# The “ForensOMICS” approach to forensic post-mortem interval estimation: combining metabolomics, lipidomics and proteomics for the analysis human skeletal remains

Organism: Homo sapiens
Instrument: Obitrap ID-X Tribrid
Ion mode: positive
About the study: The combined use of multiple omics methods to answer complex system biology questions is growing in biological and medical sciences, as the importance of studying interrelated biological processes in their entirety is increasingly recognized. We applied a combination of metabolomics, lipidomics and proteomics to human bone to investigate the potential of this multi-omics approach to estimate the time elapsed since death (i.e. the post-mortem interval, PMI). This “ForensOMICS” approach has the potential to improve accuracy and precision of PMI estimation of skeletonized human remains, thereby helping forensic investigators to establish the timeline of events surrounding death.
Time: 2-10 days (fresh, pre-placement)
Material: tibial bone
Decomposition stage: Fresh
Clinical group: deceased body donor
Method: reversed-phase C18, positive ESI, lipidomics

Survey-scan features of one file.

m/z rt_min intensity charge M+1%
670.5613 5.22 1.0e6 - -
952.7426 5.22 1.0e6 1 61
923.6371 5.22 9.9e5 1 59
880.6137 5.22 9.8e5 - -
834.6133 5.22 9.0e5 - -
700.5568 5.22 8.8e5 - -
945.6514 5.22 8.2e5 - -
628.4992 5.22 7.9e5 - -
709.4453 5.22 7.7e5 - -
985.7307 5.22 7.6e5 1 51
865.5955 5.22 7.3e5 - -
983.7147 5.22 6.6e5 - -
640.5357 5.22 6.4e5 - -
957.6984 5.22 6.3e5 - -
554.4628 5.22 6.3e5 - -
690.9964 5.22 6.0e5 - -
833.6373 5.22 5.8e5 - -
909.6231 5.22 5.8e5 2 143
959.7162 5.22 5.7e5 - -
672.5255 5.22 5.7e5 - -
654.5663 5.23 2.3e6 - -
858.6026 5.23 1.3e6 - -
628.5499 5.23 9.7e5 1 47
732.5467 5.23 9.3e5 - -
850.2498 5.23 7.4e5 1 74
887.6093 5.23 7.3e5 1 72
815.0774 5.23 7.3e5 - -
954.7579 5.23 6.5e5 1 50
645.4978 5.23 6.3e5 - -
936.7473 5.23 5.9e5 - -
697.5252 5.27 9.0e5 1 47
631.4905 5.31 2.5e6 - -
1097.7942 5.31 1.1e6 - -
924.6402 5.31 8.3e5 - -
603.4593 5.32 9.7e5 1 47
647.4855 5.36 7.6e5 1 48
1036.7711 5.39 3.1e6 1 54
1124.8234 5.39 3.0e6 1 60
629.4742 5.39 2.9e6 1 36
1080.7970 5.39 2.9e6 1 64
860.6658 5.39 2.8e6 1 48
644.4945 5.39 2.5e6 - -
746.5628 5.39 2.5e6 1 28
1168.8492 5.39 2.5e6 1 62
879.6115 5.39 2.3e6 - -
822.0719 5.39 2.0e6 1 25
816.6414 5.39 2.0e6 - -
1008.7396 5.39 1.9e6 1 74
772.6149 5.39 1.9e6 1 35
790.5883 5.39 1.9e6 - -
876.6598 5.39 1.9e6 1 57
688.5206 5.39 1.8e6 1 34
832.6351 5.39 1.8e6 1 46
905.6953 5.39 1.7e6 1 38
1096.7924 5.39 1.7e6 - -
964.7132 5.39 1.7e6 1 77
920.6871 5.39 1.7e6 1 59
836.5886 5.39 1.7e6 - -
1052.7661 5.39 1.6e6 1 66
923.6381 5.39 1.5e6 2 89
844.0844 5.39 1.5e6 2 61
901.6253 5.39 1.4e6 1 71
865.5959 5.39 1.4e6 2 85
624.5197 5.39 1.3e6 1 51
1140.8182 5.39 1.3e6 1 66
1184.8445 5.39 1.3e6 1 58
615.4875 5.39 1.3e6 - -
670.5610 5.39 1.3e6 1 43
571.4608 5.39 1.2e6 - -
573.4876 5.39 1.2e6 - -
642.5302 5.39 1.2e6 - -
728.5887 5.39 1.2e6 - -
776.5727 5.39 1.1e6 - -
732.5471 5.39 1.1e6 - -
819.5100 5.39 1.1e6 - -
735.0232 5.39 1.1e6 - -
888.1110 5.39 1.1e6 - -
632.4941 5.39 1.1e6 - -
744.5838 5.39 1.0e6 1 45
945.6515 5.39 1.0e6 2 103
827.5976 5.39 1.0e6 1 47
834.6142 5.39 9.7e5 - -
466.4110 5.39 9.6e5 - -
960.7491 5.39 8.6e5 - -
848.6600 5.39 8.5e5 1 61
797.4982 5.39 8.2e5 2 73
723.5414 5.39 8.1e5 1 38
557.4445 5.39 7.8e5 - -
968.1662 5.39 7.3e5 - -
910.1238 5.39 7.3e5 - -
951.7308 5.39 7.1e5 - -
979.7636 5.39 7.1e5 - -
717.5214 5.39 7.1e5 - -
469.3936 5.39 7.0e5 - -
589.4823 5.39 7.0e5 1 50
640.5360 5.39 6.9e5 - -
716.5525 5.39 6.7e5 - -
601.4707 5.39 6.6e5 - -
801.5837 5.39 6.5e5 - -
775.9864 5.39 6.2e5 - -
802.5912 5.39 6.1e5 1 65
820.6298 5.40 6.1e5 - -
875.7302 5.45 1.5e6 1 59
500.4679 5.45 7.4e5 1 33
672.4894 5.45 6.3e5 - -
378.3587 5.46 8.6e5 - -
651.7904 5.46 8.2e5 - -
578.7466 5.46 7.3e5 - -
696.5774 5.50 3.0e6 1 45
992.7444 5.50 2.9e6 1 77
1168.8492 5.50 2.9e6 1 62
879.6113 5.50 2.8e6 1 50
556.4420 5.50 2.8e6 - -
821.5701 5.50 2.8e6 1 34
746.5627 5.50 2.6e6 1 31
800.0590 5.50 2.6e6 - -
816.6405 5.50 2.5e6 1 46
668.5461 5.50 2.4e6 1 33
772.6151 5.50 2.3e6 1 34
600.4684 5.50 2.3e6 1 43
876.6599 5.50 2.3e6 - -
1008.7391 5.50 2.2e6 1 63
644.4948 5.50 2.2e6 - -
843.5839 5.50 2.2e6 2 59
756.5347 5.50 2.2e6 - -
1096.7919 5.50 2.1e6 1 51
591.4983 5.50 2.0e6 1 38
901.6250 5.50 1.9e6 2 121
920.6873 5.50 1.9e6 1 59
964.7123 5.50 1.9e6 1 58
949.7211 5.50 1.8e6 - -
688.5206 5.50 1.8e6 - -
790.5884 5.50 1.7e6 - -
728.5885 5.50 1.7e6 - -
682.9995 5.50 1.7e6 - -
1184.8440 5.50 1.6e6 1 45
1140.8186 5.50 1.6e6 1 70
788.6097 5.50 1.5e6 - -
732.5469 5.50 1.5e6 - -
636.7806 5.50 1.5e6 - -
1052.7654 5.50 1.5e6 1 76
673.4997 5.50 1.5e6 1 60
923.6378 5.50 1.4e6 1 51
571.4605 5.50 1.4e6 - -
540.4474 5.50 1.3e6 - -
848.6602 5.50 1.3e6 1 35
770.6128 5.50 1.2e6 - -
744.5840 5.50 1.2e6 - -
887.6092 5.50 1.2e6 2 87
584.4735 5.50 1.1e6 - -
840.6541 5.50 1.0e6 1 55
665.7968 5.50 9.9e5 - -
946.1529 5.50 9.8e5 2 57
815.0779 5.50 9.8e5 - -
910.1238 5.50 9.5e5 - -
932.1366 5.50 9.1e5 - -
700.5573 5.50 9.0e5 - -
534.3875 5.50 8.7e5 - -
506.3933 5.50 8.7e5 - -
687.4325 5.50 8.7e5 - -
782.6133 5.50 8.6e5 - -
834.6141 5.50 8.6e5 - -
640.5362 5.50 8.5e5 - -
510.4366 5.50 8.4e5 - -
775.4849 5.50 8.4e5 - -
753.4715 5.50 8.0e5 - -
812.6234 5.50 7.7e5 1 48
850.6754 5.50 7.7e5 - -
820.5966 5.50 7.7e5 - -
628.4995 5.50 7.5e5 - -
990.1795 5.50 7.2e5 - -
695.4818 5.50 7.2e5 - -
827.5966 5.50 7.2e5 - -
525.0432 5.50 7.1e5 - -
881.1170 5.50 6.7e5 - -
709.9472 5.50 6.5e5 - -
666.4671 5.50 6.2e5 - -
768.6347 5.50 6.0e5 - -
526.3953 5.50 6.0e5 - -
583.7448 5.50 5.9e5 - -
913.6729 5.50 5.8e5 - -
716.5522 5.50 5.8e5 - -
567.3620 5.52 5.8e5 - -
617.5140 5.54 2.8e6 - -
452.3954 5.54 1.0e6 - -
651.1217 5.54 1.0e6 - -
865.5962 5.54 1.0e6 - -
466.4107 5.54 9.8e5 - -
598.0859 5.54 9.5e5 - -
709.4457 5.54 8.2e5 - -
808.6290 5.54 6.9e5 - -
564.3595 5.54 5.7e5 - -
666.5307 5.58 9.2e5 - -
657.5065 5.59 2.4e6 - -
607.4934 5.59 1.6e6 1 41
618.5175 5.59 1.2e6 1 24
568.7349 5.59 9.9e5 - -
491.8766 5.59 9.5e5 - -
730.5370 5.59 7.5e5 1 60
476.4105 5.59 6.8e5 1 44
552.3520 5.59 6.3e5 - -
768.5979 5.61 9.7e5 - -
866.6708 5.61 7.2e5 - -
653.5547 5.62 2.3e6 - -
589.4830 5.65 8.4e5 - -
633.5089 5.66 2.3e6 - -
731.4589 5.67 7.2e5 - -
1106.8658 5.69 2.9e6 1 71
575.4455 5.69 7.1e5 - -
590.4823 5.70 8.6e5 - -
604.4971 5.71 1.6e6 1 48
534.4089 5.71 1.5e6 - -
677.5590 5.71 1.5e6 - -
619.5083 5.71 9.7e5 1 42
592.4608 5.74 2.1e6 1 21
564.4293 5.74 1.9e6 1 31
634.5124 5.74 9.7e5 1 27
510.0336 5.74 6.1e5 - -
656.4946 5.75 5.7e5 - -
655.4913 5.79 1.3e6 - -
592.5019 5.79 6.2e5 - -
680.5814 5.81 3.0e6 1 42
761.5907 5.85 6.7e5 - -
691.5653 5.88 1.2e6 - -
627.1022 5.88 6.2e5 - -
607.4930 5.89 1.8e6 1 42
749.0381 5.89 1.5e6 - -
701.5591 5.89 9.0e5 - -
643.4060 5.89 8.0e5 - -
629.4735 5.90 1.4e6 1 41
657.5061 5.90 1.3e6 - -
656.5823 5.96 2.3e6 1 46
844.0843 5.96 1.6e6 - -
794.6134 5.96 1.5e6 - -
887.6088 5.96 1.2e6 2 91
575.5031 5.96 1.1e6 1 39
709.4452 5.96 9.5e5 - -
859.1034 5.96 8.9e5 - -
924.6406 5.96 8.8e5 - -
854.6696 5.96 7.9e5 1 55
866.5987 5.96 7.8e5 - -
881.1156 5.96 7.1e5 - -
650.5351 5.96 6.6e5 - -
1185.8475 5.96 6.0e5 - -
926.7246 5.96 6.0e5 - -
946.6542 5.96 5.9e5 - -
364.3426 5.96 5.8e5 - -
643.9079 5.96 5.7e5 - -
820.6289 6.00 9.3e5 - -
848.6596 6.01 1.5e6 - -
656.4942 6.01 7.8e5 - -
655.4907 6.03 1.7e6 - -
849.6629 6.03 9.7e5 - -
682.5974 6.05 2.9e6 1 48
658.5615 6.05 7.9e5 - -
601.5187 6.06 9.1e5 1 43
734.5210 6.09 2.1e6 - -
539.0496 6.09 1.8e6 - -
528.4062 6.09 1.4e6 - -
636.4459 6.09 1.3e6 - -
690.9956 6.09 1.1e6 - -
781.6371 6.09 1.0e6 - -
880.6855 6.09 9.4e5 1 78
651.1210 6.09 9.1e5 3 105
510.4366 6.09 8.6e5 - -
785.5890 6.09 7.9e5 - -
754.6180 6.09 7.8e5 - -
760.5778 6.09 7.7e5 - -
513.4191 6.09 7.4e5 - -
882.6991 6.09 7.1e5 - -
757.0356 6.09 6.8e5 - -
753.9724 6.09 6.1e5 - -
990.1778 6.09 5.9e5 - -
622.7735 6.09 5.8e5 - -
989.7815 6.09 5.7e5 - -
716.5152 6.09 5.7e5 - -
509.6988 6.10 7.6e5 - -
523.0010 6.10 6.7e5 - -
1080.7966 6.14 2.9e6 - -
901.6242 6.14 2.7e6 2 79
780.6338 6.14 2.1e6 - -
790.5877 6.14 2.0e6 - -
920.6865 6.14 2.0e6 - -
832.6344 6.14 1.8e6 - -
858.6015 6.14 1.8e6 - -
1052.7651 6.14 1.8e6 1 43
980.7733 6.14 1.8e6 1 59
938.7623 6.14 1.7e6 - -
880.6139 6.14 1.6e6 - -
644.5459 6.14 1.4e6 1 30
865.5962 6.14 1.4e6 - -
836.6595 6.14 1.3e6 - -
906.7001 6.14 1.3e6 1 52
838.6748 6.14 1.3e6 - -
834.6138 6.14 1.3e6 - -
979.7625 6.14 1.3e6 - -
815.0770 6.14 1.3e6 - -
744.5841 6.14 1.3e6 1 37
540.4471 6.14 1.1e6 - -
1097.7946 6.14 1.1e6 - -
782.6486 6.14 1.1e6 1 46
976.7431 6.14 1.0e6 - -
946.1528 6.14 1.0e6 - -
844.5862 6.14 1.0e6 - -
612.7610 6.14 9.4e5 - -
672.5758 6.14 9.4e5 - -
690.9961 6.14 9.1e5 - -
656.5307 6.14 8.9e5 - -
792.6338 6.14 8.4e5 - -
703.5388 6.14 8.4e5 - -
795.6162 6.14 8.0e5 - -
672.5253 6.14 7.9e5 - -
1170.8549 6.14 7.8e5 - -
665.9209 6.14 7.7e5 - -
761.5486 6.14 7.6e5 - -
557.4439 6.14 7.5e5 - -
645.4976 6.14 7.4e5 - -
797.4977 6.14 7.4e5 - -
968.1650 6.14 7.4e5 - -
752.6020 6.14 7.3e5 - -
777.5827 6.14 7.2e5 - -
959.7221 6.14 7.1e5 - -
859.1023 6.14 7.1e5 - -
818.6472 6.14 7.1e5 - -
996.7673 6.14 7.0e5 - -
680.8062 6.14 6.9e5 - -
910.1238 6.14 6.7e5 - -
599.3793 6.14 6.7e5 - -
539.7180 6.14 6.4e5 - -
798.6814 6.14 6.3e5 - -
866.7053 6.14 6.3e5 1 83
658.4745 6.14 6.3e5 - -
955.6816 6.14 6.2e5 - -
909.7195 6.14 6.2e5 - -
575.5032 6.14 5.9e5 - -
585.4418 6.14 5.9e5 - -
985.7315 6.14 5.8e5 - -
827.5978 6.20 7.1e5 - -
821.6324 6.20 6.5e5 - -
957.6981 6.20 6.3e5 - -
837.6627 6.20 6.3e5 - -
666.4661 6.20 6.0e5 - -
670.5614 6.20 1.5e6 1 47
826.6732 6.21 1.7e6 1 44
698.5925 6.21 1.3e6 - -
799.6475 6.21 1.2e6 - -
564.0718 6.21 6.9e5 - -
840.6903 6.21 6.0e5 1 45
554.0590 6.27 1.2e6 - -
600.5196 6.27 6.4e5 - -
513.3871 6.28 2.3e6 - -
607.4292 6.28 1.6e6 - -
452.3950 6.28 1.1e6 - -
820.6288 6.28 1.1e6 - -
665.4195 6.28 9.6e5 - -
422.3843 6.28 8.9e5 - -
597.7507 6.28 7.5e5 - -
612.4266 6.28 6.9e5 - -
668.9830 6.28 6.4e5 - -
363.3107 6.28 6.3e5 - -
749.5392 6.28 5.9e5 - -
651.4843 6.28 5.8e5 - -
850.6745 6.29 2.5e6 1 57
852.6894 6.29 2.2e6 1 44
628.5502 6.29 2.1e6 1 45
808.6647 6.29 1.8e6 1 52
575.5027 6.29 1.7e6 1 43
633.5059 6.29 1.5e6 1 41
602.4422 6.29 1.5e6 - -
496.4211 6.29 1.4e6 - -
615.4863 6.29 1.3e6 - -
862.6742 6.29 1.3e6 1 55
622.1043 6.29 1.2e6 - -
890.7064 6.29 1.2e6 - -
822.5727 6.29 1.0e6 - -
684.5618 6.29 1.0e6 - -
609.5083 6.29 1.0e6 - -
849.6627 6.29 9.3e5 - -
552.3515 6.29 9.0e5 - -
731.4584 6.29 9.0e5 - -
640.5355 6.29 9.0e5 - -
466.4105 6.29 8.9e5 - -
804.6044 6.29 8.7e5 - -
408.3690 6.29 8.6e5 - -
570.4208 6.29 8.4e5 - -
920.7516 6.29 8.2e5 - -
958.7331 6.29 8.1e5 - -
540.4103 6.29 8.0e5 - -
773.6179 6.29 7.6e5 - -
1004.7737 6.29 7.2e5 - -
789.6174 6.29 6.8e5 1 55
717.5220 6.29 6.5e5 - -
904.5893 6.29 6.5e5 - -
791.5948 6.29 6.4e5 - -
888.6927 6.29 6.2e5 - -
567.0267 6.30 6.0e5 - -
977.7458 6.30 5.8e5 - -
447.3836 6.31 2.5e6 1 30
990.7941 6.31 1.6e6 1 46
978.7580 6.31 1.6e6 - -
